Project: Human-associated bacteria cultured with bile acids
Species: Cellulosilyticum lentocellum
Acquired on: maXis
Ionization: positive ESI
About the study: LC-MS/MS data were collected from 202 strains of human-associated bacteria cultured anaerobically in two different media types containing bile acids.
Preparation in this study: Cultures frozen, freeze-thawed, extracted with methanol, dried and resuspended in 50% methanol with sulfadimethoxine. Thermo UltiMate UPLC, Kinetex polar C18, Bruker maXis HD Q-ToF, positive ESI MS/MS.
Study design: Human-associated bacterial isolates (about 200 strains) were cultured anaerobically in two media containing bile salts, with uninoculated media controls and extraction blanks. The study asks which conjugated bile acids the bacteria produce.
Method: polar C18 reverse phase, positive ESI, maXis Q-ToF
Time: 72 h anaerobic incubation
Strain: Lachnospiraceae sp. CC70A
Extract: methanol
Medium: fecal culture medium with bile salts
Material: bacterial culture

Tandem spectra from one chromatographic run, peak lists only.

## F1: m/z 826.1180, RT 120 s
97.0300,3|120.0844,2|146.0601,6|155.0828,2|188.0693,43|189.0780,5|205.0966,19|206.0511,2|206.1011,3|280.1173,7|295.9946,2|298.1290,3|316.9585,2|324.1785,2|339.2048,2|463.1915,3|477.9930,4|515.2847,2|540.0158,3|545.5745,2|597.7378,3|622.0317,100|623.0353,21|624.0303,5.

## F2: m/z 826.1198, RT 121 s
146.0587,2|188.0714,34|189.0746,6|205.0963,17|622.0294,100|623.0298,10|624.0375,2.

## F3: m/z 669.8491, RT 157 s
86.0586,18|86.0980,27|129.1027,18|136.0754,24|171.0770,22|172.0821,17|173.0928,31|178.1041,17|186.1316,16|189.0926,30|211.1456,35|212.1056,26|215.1414,17|226.1254,21|229.1533,98|230.1513,16|232.1158,16|242.1539,20|254.1566,15|273.1235,26|286.1713,18|358.1197,19|360.8069,17|370.2227,15|399.2243,100|400.2331,23|429.2257,25|430.1808,15|431.1964,22|440.2153,17|452.5270,16|502.7438,18|531.2517,15|603.7752,16|660.6130,17|661.7993,16.

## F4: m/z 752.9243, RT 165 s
86.0960,27|101.0696,9|115.0854,11|173.0928,13|201.1259,12|215.1390,100|216.1413,11|226.1210,15|227.1088,18|229.1147,12|230.1148,17|270.1499,17|281.1894,11|314.1797,12|316.1826,12|340.1588,17|344.1845,72|415.2204,11|425.2487,10|428.2424,14|438.2000,10|447.2180,10|453.2426,36|454.2467,11|455.2599,11|484.8128,12|540.2729,29|542.3124,11|588.3048,57|618.3229,11|635.3665,14|636.3489,10|653.3632,65|659.3332,10|717.6890,11|750.3946,13.

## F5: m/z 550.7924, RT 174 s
86.1048,12|116.0719,31|127.0855,11|134.0619,12|135.0064,12|136.0740,37|143.1238,14|161.0590,13|183.1521,15|209.0548,10|211.1459,21|212.1034,16|213.0863,41|217.1322,15|229.1532,11|230.1130,100|231.1161,30|233.1282,16|235.1484,32|245.1323,29|252.1315,43|263.1381,26|307.1484,12|328.1364,10|337.2210,52|338.2282,15|341.1764,11|365.2190,47|381.1362,10|390.1984,13|398.2079,10|422.2212,12|441.2444,13|456.2697,11|484.2926,10|548.0624,10.

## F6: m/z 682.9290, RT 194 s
86.0970,100|120.0830,16|170.0913,13|186.1679,13|197.1278,12|216.1117,16|229.1255,13|231.1690,14|270.9669,13|295.1704,15|296.1866,12|302.1705,12|310.2319,12|313.6925,13|325.0242,14|368.9364,12|371.1872,16|406.7064,14|424.2648,15|461.2242,12|462.2764,12|478.8196,12|495.9631,20|503.2552,14|508.2639,12|510.8278,26|520.3153,12|527.8100,14|536.7855,28|549.9899,18|567.3497,24|594.3178,12|613.3260,27|620.2657,12|633.3381,13|676.1087,14.

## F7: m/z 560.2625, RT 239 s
123.0830,1|199.1505,1|208.0061,1|219.9030,1|229.0361,1|244.0312,1|272.0915,1|297.1969,1|311.0767,1|333.9908,2|355.1526,1|362.1156,1|449.2776,1|482.2545,1|488.2177,1|501.5653,2|502.8979,1|503.2231,1|504.2038,1|506.2209,3|506.4333,1|507.2350,1|516.1973,2|517.4152,2|521.2134,1|524.2360,2|525.2382,1|534.2043,2|536.1963,2|542.2574,1|551.1923,1|554.6378,1|557.2500,2|558.2429,4|558.2875,1|560.2632,100.

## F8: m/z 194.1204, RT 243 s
93.0739,4|95.0476,6|99.9862,6|103.0214,8|104.9776,6|105.0705,11|107.0494,45|107.0993,3|108.0533,10|108.0913,6|112.9660,6|125.9658,5|131.9216,8|135.0437,100|141.9763,10|152.9100,8|153.0746,7|160.9122,3|183.9149,5|194.1242,13.

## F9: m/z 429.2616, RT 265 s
101.0085,11|105.0707,12|131.0079,7|135.0057,8|150.8903,8|189.0498,7|209.1340,6|229.1258,6|234.8842,7|237.0886,7|239.0111,5|242.1563,5|244.9397,6|249.9676,8|259.0812,6|271.0910,5|285.0721,7|297.0298,8|310.7861,5|336.1526,10|353.2392,5|355.0794,9|367.7992,5|375.2343,6|409.0248,6|419.0700,10|426.0816,5|427.2052,7|429.2575,100.

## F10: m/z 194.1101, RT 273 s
99.9863,5|105.0691,3|107.0479,21|108.0543,4|113.9641,3|135.0446,100|136.0440,11|138.9193,5|148.0511,3|153.9251,4|167.0251,3|168.9535,3|176.9821,6|185.0108,2.

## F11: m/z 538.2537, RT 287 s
80.9444,4|110.0675,5|184.0793,9|185.1279,4|198.9709,3|204.9466,5|263.9647,3|265.9829,5|284.0462,5|286.0095,9|321.0569,5|324.8901,5|354.1248,4|369.8245,3|374.8238,4|402.2863,3|455.2644,4|464.5669,4|486.2315,5|502.2288,26|503.2419,3|504.2305,3|520.2327,10|520.2689,6|521.2438,19|538.2500,100.

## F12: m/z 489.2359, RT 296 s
80.9483,73|82.9456,22|83.0916,8|95.0895,16|99.0455,7|121.1054,8|185.1364,14|211.1076,7|214.1703,7|222.0661,6|223.1486,7|243.1806,10|337.2598,7|368.6869,8|393.2081,14|411.2167,23|412.2227,15|429.2358,53|431.2758,67|432.2744,21|433.2373,24|433.2838,12|447.2422,88|448.2447,11|449.2870,15|450.3042,7|453.2586,28|454.2637,19|455.2601,8|456.2412,9|465.2504,100|466.2119,7|466.2504,11|483.2393,9|483.2625,10|489.2335,7.
